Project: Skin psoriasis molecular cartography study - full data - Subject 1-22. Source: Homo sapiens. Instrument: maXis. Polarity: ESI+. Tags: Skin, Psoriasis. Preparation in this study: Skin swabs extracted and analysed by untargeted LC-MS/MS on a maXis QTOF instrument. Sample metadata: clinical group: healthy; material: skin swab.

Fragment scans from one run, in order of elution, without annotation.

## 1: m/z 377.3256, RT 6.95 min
|Peak m/z|Int. [%]|
|---:|---:|
|89.0615|21.1|
|107.0688|7.5|
|117.0954|6.2|
|119.0695|5.9|
|133.0852|20.1|
|134.0882|4.9|
|141.1656|7.9|
|151.0986|19.0|
|177.1114|15.0|
|183.2144|3.5|
|195.1219|34.0|
|196.1221|11.6|
|228.2328|3.9|
|271.2652|7.2|
|278.9868|5.2|
|289.2692|8.4|
|318.1784|3.6|
|333.1507|3.5|
|357.3131|8.0|
|358.3148|6.3|
|359.3055|5.2|
|377.3219|100.0|

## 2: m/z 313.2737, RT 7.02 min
|Peak m/z|Int. [%]|
|---:|---:|
|95.0812|3.2|
|103.0759|7.6|
|168.0480|5.8|
|173.1317|7.6|
|239.2394|11.1|
|257.2462|5.3|
|275.2628|6.3|
|311.2570|34.8|
|313.2763|100.0|

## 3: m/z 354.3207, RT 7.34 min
|Peak m/z|Int. [%]|
|---:|---:|
|117.0772|9.3|
|118.0747|3.9|
|132.0921|6.5|
|137.0806|5.4|
|145.1042|5.3|
|153.1707|5.5|
|163.1152|7.5|
|172.1206|5.9|
|265.2459|13.0|
|285.2616|11.8|
|296.2753|4.1|
|310.1233|7.7|
|313.1866|3.9|
|313.2957|15.8|
|314.2985|11.7|
|329.3592|3.8|
|331.3028|100.0|
|332.2997|22.5|
|339.3004|3.9|
|349.3141|12.9|
|350.3406|4.2|
|354.3188|63.9|

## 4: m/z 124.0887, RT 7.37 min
|Peak m/z|Int. [%]|
|---:|---:|
|107.0846|4.9|
|124.0867|100.0|

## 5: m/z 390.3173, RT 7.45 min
|Peak m/z|Int. [%]|
|---:|---:|
|97.0592|11.1|
|149.0166|2.2|
|155.1443|7.5|
|201.1479|65.3|
|202.1613|7.5|
|229.1785|100.0|
|230.1826|21.2|
|239.1377|10.4|
|245.2058|4.0|
|265.0928|6.6|
|309.2135|6.2|
|341.0970|3.3|
|355.2867|55.1|
|356.2861|16.4|
|357.2838|10.8|
|387.4526|2.9|
|388.2489|18.4|

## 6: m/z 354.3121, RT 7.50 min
|Peak m/z|Int. [%]|
|---:|---:|
|99.0674|5.6|
|117.0741|11.7|
|119.0630|7.3|
|129.0773|7.8|
|131.0847|13.5|
|169.1389|5.5|
|172.0908|5.4|
|223.1700|7.2|
|227.2132|5.7|
|235.2146|8.1|
|295.2944|7.8|
|313.2873|19.4|
|314.2917|8.2|
|319.0310|6.2|
|324.3199|6.1|
|331.3070|96.4|
|332.3046|23.3|
|336.0933|9.0|
|342.2171|7.9|
|349.3116|10.0|
|350.3094|5.5|
|354.3149|100.0|

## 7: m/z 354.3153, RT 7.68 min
|Peak m/z|Int. [%]|
|---:|---:|
|97.0455|5.8|
|97.1005|7.8|
|99.0626|11.6|
|129.0924|7.2|
|131.0904|12.2|
|135.0817|4.9|
|147.0849|13.0|
|179.1038|4.5|
|189.1202|6.8|
|234.1949|7.1|
|251.2677|6.8|
|255.2455|7.1|
|293.2698|6.8|
|295.2762|9.3|
|313.3047|24.5|
|314.3010|6.3|
|331.2986|98.8|
|332.3087|26.0|
|333.2841|5.7|
|349.3170|8.4|
|350.3199|6.9|
|354.3205|100.0|

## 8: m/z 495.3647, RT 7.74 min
|Peak m/z|Int. [%]|
|---:|---:|
|99.0827|5.4|
|107.0883|4.6|
|140.0616|3.7|
|177.0865|7.4|
|212.1087|4.9|
|251.0796|3.3|
|271.2233|4.8|
|283.1766|4.1|
|285.2773|4.0|
|321.1496|4.3|
|377.2866|3.5|
|381.2797|11.0|
|381.3110|5.1|
|423.2854|4.5|
|433.3468|5.1|
|438.2871|3.3|
|453.3296|3.4|
|466.3524|2.9|
|477.3891|3.3|
|492.3653|3.2|
|493.3727|10.0|
|495.3599|100.0|

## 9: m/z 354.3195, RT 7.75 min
|Peak m/z|Int. [%]|
|---:|---:|
|97.0405|4.9|
|99.0639|8.9|
|111.0592|4.5|
|113.0769|5.0|
|135.0823|4.5|
|141.1089|5.1|
|158.1086|6.2|
|221.1137|5.2|
|223.1802|4.1|
|251.2361|5.1|
|252.2847|6.8|
|287.2379|5.2|
|296.2985|4.6|
|304.2704|5.0|
|312.2850|4.3|
|313.2879|23.5|
|324.3275|4.1|
|331.3015|100.0|
|332.3059|31.2|
|333.3127|8.2|
|352.2098|4.5|
|354.3174|76.7|

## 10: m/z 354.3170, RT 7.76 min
|Peak m/z|Int. [%]|
|---:|---:|
|93.0387|3.2|
|99.0611|2.7|
|101.0613|3.0|
|105.0731|3.4|
|117.0710|7.1|
|121.0670|3.7|
|131.0869|2.9|
|135.0843|2.8|
|147.0871|2.7|
|165.1018|3.1|
|209.0775|3.0|
|265.2638|2.7|
|280.1623|2.9|
|294.1682|3.2|
|304.2655|3.5|
|313.2903|20.6|
|314.2963|6.2|
|331.3025|100.0|
|332.3041|31.7|
|333.3017|5.4|
|349.3136|7.7|
|354.3185|90.7|

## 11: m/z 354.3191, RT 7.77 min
|Peak m/z|Int. [%]|
|---:|---:|
|80.0181|9.3|
|95.0150|6.9|
|97.0450|8.8|
|99.0619|9.3|
|115.0576|5.7|
|117.0755|9.7|
|118.0832|8.4|
|131.0907|20.8|
|155.1204|12.1|
|255.2153|6.4|
|259.2106|7.1|
|269.2329|6.1|
|274.1649|5.9|
|295.2795|8.1|
|297.0482|7.1|
|297.2727|7.1|
|313.2946|34.3|
|314.2882|11.0|
|331.3007|71.6|
|332.3045|14.0|
|335.3458|7.3|
|354.3145|100.0|

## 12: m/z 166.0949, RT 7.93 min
|Peak m/z|Int. [%]|
|---:|---:|
|124.0893|15.0|
|148.0828|7.2|
|149.0756|18.4|
|150.0624|10.2|
|166.0974|100.0|

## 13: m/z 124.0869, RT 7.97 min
|Peak m/z|Int. [%]|
|---:|---:|
|123.0491|3.2|
|123.0909|2.4|
|123.1158|3.2|
|124.0344|22.4|
|124.0869|100.0|

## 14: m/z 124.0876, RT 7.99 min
|Peak m/z|Int. [%]|
|---:|---:|
|123.0911|7.2|
|123.8189|1.6|
|124.0365|25.2|
|124.0872|100.0|
|124.2551|2.1|
|124.3160|1.3|

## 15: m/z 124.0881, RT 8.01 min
|Peak m/z|Int. [%]|
|---:|---:|
|123.0888|10.0|
|124.0356|6.1|
|124.0869|100.0|

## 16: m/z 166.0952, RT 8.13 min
|Peak m/z|Int. [%]|
|---:|---:|
|124.0891|17.2|
|125.0956|6.5|
|139.1048|4.5|
|151.0135|4.0|
|166.0970|100.0|

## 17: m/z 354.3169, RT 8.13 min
|Peak m/z|Int. [%]|
|---:|---:|
|95.0152|4.3|
|99.0659|9.4|
|107.0537|4.9|
|113.0781|12.4|
|117.0690|7.5|
|131.0889|11.2|
|147.0790|5.0|
|153.1638|4.0|
|230.1503|6.2|
|267.2555|4.2|
|276.2490|5.2|
|282.1400|3.9|
|313.2873|13.8|
|314.3000|12.6|
|329.2852|5.9|
|331.3022|100.0|
|332.3083|23.9|
|333.3055|6.7|
|337.0066|5.9|
|349.3095|10.4|
|350.3121|4.3|
|354.3163|90.0|

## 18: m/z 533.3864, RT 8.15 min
|Peak m/z|Int. [%]|
|---:|---:|
|101.0720|5.8|
|119.0823|6.1|
|167.0415|6.0|
|175.1347|4.1|
|177.1037|4.0|
|196.1027|6.1|
|209.1147|10.8|
|213.1164|3.7|
|265.1595|6.8|
|288.1250|8.9|
|339.2918|6.5|
|340.2888|5.8|
|350.2701|4.2|
|362.2661|4.9|
|391.2400|7.7|
|395.1597|6.6|
|412.2580|3.8|
|473.3289|4.2|
|485.3478|5.0|
|530.2840|4.2|
|531.2999|3.4|
|533.3842|100.0|

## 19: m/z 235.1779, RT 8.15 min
|Peak m/z|Int. [%]|
|---:|---:|
|86.0954|11.4|
|197.5699|2.1|
|235.1784|100.0|

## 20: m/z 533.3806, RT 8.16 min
|Peak m/z|Int. [%]|
|---:|---:|
|133.0886|8.0|
|195.0995|9.8|
|203.1143|10.4|
|219.1185|10.9|
|251.1333|6.1|
|252.1328|16.0|
|277.2774|6.1|
|339.2937|12.0|
|363.3298|6.0|
|377.2143|6.7|
|487.3301|6.1|
|515.2045|7.9|
|531.2097|7.0|
|531.2374|5.0|
|533.3793|100.0|

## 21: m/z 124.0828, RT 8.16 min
|Peak m/z|Int. [%]|
|---:|---:|
|123.0923|7.7|
|124.0371|12.6|
|124.0875|100.0|
|124.2693|1.2|

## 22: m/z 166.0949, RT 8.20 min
|Peak m/z|Int. [%]|
|---:|---:|
|124.0852|11.2|
|125.0877|5.6|
|148.0830|3.9|
|166.0988|100.0|

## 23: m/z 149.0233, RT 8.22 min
|Peak m/z|Int. [%]|
|---:|---:|
|121.0297|19.1|
|149.0222|100.0|

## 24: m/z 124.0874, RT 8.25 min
|Peak m/z|Int. [%]|
|---:|---:|
|123.0916|3.4|
|123.1596|0.9|
|124.0361|10.1|
|124.0867|100.0|

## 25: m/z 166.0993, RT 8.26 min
|Peak m/z|Int. [%]|
|---:|---:|
|120.0797|8.9|
|124.0874|21.9|
|166.0973|100.0|

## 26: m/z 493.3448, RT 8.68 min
|Peak m/z|Int. [%]|
|---:|---:|
|103.0491|5.9|
|107.0848|7.3|
|138.9060|5.8|
|195.1051|5.9|
|208.8867|4.5|
|238.0997|5.5|
|273.7884|6.9|
|309.1036|11.4|
|326.1659|7.9|
|327.1293|4.6|
|328.2520|4.5|
|329.2512|4.5|
|349.2308|11.7|
|426.8061|4.6|
|451.3485|4.7|
|452.3490|6.1|
|459.2628|5.0|
|477.2872|12.1|
|489.8117|9.3|
|491.3103|4.7|
|491.4955|6.1|
|493.3501|100.0|

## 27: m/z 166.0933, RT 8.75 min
|Peak m/z|Int. [%]|
|---:|---:|
|124.0875|100.0|
|125.0722|13.7|
|126.0724|8.5|
|138.1012|9.1|
|151.0090|7.8|

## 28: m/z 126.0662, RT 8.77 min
|Peak m/z|Int. [%]|
|---:|---:|
|77.0889|14.7|
|126.0684|100.0|

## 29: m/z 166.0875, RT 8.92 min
|Peak m/z|Int. [%]|
|---:|---:|
|122.0678|12.9|
|124.0856|100.0|
|125.0381|16.4|

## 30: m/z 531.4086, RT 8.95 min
|Peak m/z|Int. [%]|
|---:|---:|
|97.0992|22.0|
|104.9996|56.7|
|109.0673|8.6|
|130.0582|9.8|
|147.0467|10.8|
|167.1784|6.9|
|184.8958|11.3|
|273.1863|7.0|
|274.1924|8.2|
|291.2004|14.6|
|299.1042|9.8|
|312.2563|6.0|
|345.2036|11.9|
|345.2273|11.5|
|346.2323|9.1|
|366.9504|6.4|
|370.8253|8.9|
|403.3076|12.9|
|513.3875|5.8|
|517.4433|7.0|
|529.4728|10.1|
|531.4025|100.0|

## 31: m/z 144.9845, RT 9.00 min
|Peak m/z|Int. [%]|
|---:|---:|
|100.1108|10.0|
|104.0427|24.6|
|121.9650|100.0|
|131.9607|4.5|

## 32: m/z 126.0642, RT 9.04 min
|Peak m/z|Int. [%]|
|---:|---:|
|125.0872|100.0|
|126.0632|92.9|
|126.0988|9.4|

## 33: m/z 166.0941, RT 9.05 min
|Peak m/z|Int. [%]|
|---:|---:|
|124.0873|30.5|
|166.0964|100.0|

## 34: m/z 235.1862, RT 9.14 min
|Peak m/z|Int. [%]|
|---:|---:|
|86.0955|100.0|
|87.1006|17.9|
|104.0090|20.8|
|139.1648|18.2|
|191.0216|32.8|
|191.1195|11.7|

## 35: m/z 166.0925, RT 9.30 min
|Peak m/z|Int. [%]|
|---:|---:|
|124.0857|100.0|
|125.0752|25.2|
|151.0125|13.1|

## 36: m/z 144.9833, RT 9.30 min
|Peak m/z|Int. [%]|
|---:|---:|
|85.0381|25.0|
|103.9583|16.9|
|104.0432|31.1|
|121.9651|98.5|
|122.9694|18.6|
|129.0334|15.6|
|131.9626|5.6|
|144.9809|100.0|

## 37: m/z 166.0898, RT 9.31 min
|Peak m/z|Int. [%]|
|---:|---:|
|124.0849|100.0|
|125.0939|16.6|
|148.0875|12.8|

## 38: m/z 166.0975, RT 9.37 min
|Peak m/z|Int. [%]|
|---:|---:|
|124.0881|15.6|
|166.0965|100.0|

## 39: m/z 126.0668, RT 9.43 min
|Peak m/z|Int. [%]|
|---:|---:|
|86.0577|4.3|
|116.9721|6.5|
|126.0658|100.0|

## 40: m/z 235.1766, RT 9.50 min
|Peak m/z|Int. [%]|
|---:|---:|
|86.0963|100.0|
|87.1003|25.9|
|120.0788|18.2|
|148.0141|12.8|
|169.0478|17.7|
|176.0348|12.8|
|176.0812|16.2|
|178.0534|4.3|
|178.1380|14.2|
|190.0199|32.5|
|204.9078|6.6|
|233.0860|14.8|

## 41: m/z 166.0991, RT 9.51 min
|Peak m/z|Int. [%]|
|---:|---:|
|120.0816|3.5|
|124.0880|15.8|
|125.0869|2.1|
|149.0799|2.4|
|166.0988|100.0|

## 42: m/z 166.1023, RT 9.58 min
|Peak m/z|Int. [%]|
|---:|---:|
|106.0638|17.4|
|124.0875|100.0|
|125.0859|22.4|

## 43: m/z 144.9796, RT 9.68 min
|Peak m/z|Int. [%]|
|---:|---:|
|103.9532|8.9|
|104.0446|24.5|
|121.9678|55.0|
|129.0194|6.4|
|144.9819|100.0|

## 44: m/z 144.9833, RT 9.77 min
|Peak m/z|Int. [%]|
|---:|---:|
|101.0739|6.8|
|103.0483|5.5|
|103.9543|10.2|
|121.9656|100.0|
|122.9724|5.6|
|123.9636|3.7|
|144.9801|94.2|

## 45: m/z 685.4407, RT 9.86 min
|Peak m/z|Int. [%]|
|---:|---:|
|554.3497|0.6|
|685.4355|100.0|

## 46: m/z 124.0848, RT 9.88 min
|Peak m/z|Int. [%]|
|---:|---:|
|123.0920|12.9|
|123.9675|1.8|
|124.0373|1.6|
|124.0871|100.0|
